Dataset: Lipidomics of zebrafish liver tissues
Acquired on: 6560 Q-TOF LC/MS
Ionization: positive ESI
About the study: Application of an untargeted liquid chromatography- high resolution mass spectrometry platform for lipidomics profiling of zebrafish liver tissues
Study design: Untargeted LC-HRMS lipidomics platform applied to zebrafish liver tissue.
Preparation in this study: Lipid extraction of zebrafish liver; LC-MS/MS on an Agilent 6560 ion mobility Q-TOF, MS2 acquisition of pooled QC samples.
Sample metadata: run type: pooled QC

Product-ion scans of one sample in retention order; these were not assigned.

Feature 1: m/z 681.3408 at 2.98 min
114.9562 15
372.1272 6
449.1927 6
452.1574 5
579.0460 13
646.4598 6
681.3416 100

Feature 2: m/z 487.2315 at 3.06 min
123.1045 7
277.2153 5
405.2602 12
445.1801 19
487.2321 100

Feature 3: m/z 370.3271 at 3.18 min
73.0475 32
121.0996 8
223.0902 8
223.1685 14
266.9948 10
268.2652 100
299.2726 5

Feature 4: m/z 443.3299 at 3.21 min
133.0808 26
197.1218 23
227.1267 39
233.1142 27
255.1306 34
270.2394 12
277.2182 5
285.1741 43
315.1734 100
339.1685 14
358.1485 19
371.1585 11
426.3426 22
427.2998 50

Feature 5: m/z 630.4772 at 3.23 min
89.0530 15
229.0689 8
243.2222 9
265.1547 16
287.2515 12
357.1429 11
410.2148 18
419.2108 7
425.9279 15
429.1046 8
432.3097 3
571.0165 11
613.4470 8
630.4711 100

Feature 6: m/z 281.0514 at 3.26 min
95.0853 14
248.9830 100
265.0160 49

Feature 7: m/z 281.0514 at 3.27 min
81.0675 17
109.0978 17
245.2183 5
265.0151 17
281.0489 100

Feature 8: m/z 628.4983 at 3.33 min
285.2714 19
305.2114 13
307.8217 16
313.2844 5
360.1470 5
416.2544 11
548.4167 7
570.2460 7
611.4702 10
628.4968 100

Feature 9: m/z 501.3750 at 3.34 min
86.1033 16
221.1507 5
273.1410 5
342.9670 12
359.2035 47
501.3741 100

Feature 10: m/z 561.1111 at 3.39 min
91.0507 23
121.0506 13
175.0944 13
228.0397 14
372.1673 14
391.2561 11
443.1359 8
479.0617 15
525.9019 4
526.8904 4
561.1107 100

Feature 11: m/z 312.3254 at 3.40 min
160.0404 77
165.1543 96
181.0802 62
234.2249 55
312.3237 100

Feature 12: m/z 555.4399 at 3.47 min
89.0587 49
125.0583 35
133.0806 17
177.1110 19
186.9931 14
247.1540 19
330.1444 20
353.8937 26
355.0761 6
371.2299 100
393.1816 17
497.2769 23
497.3076 19
539.4122 39
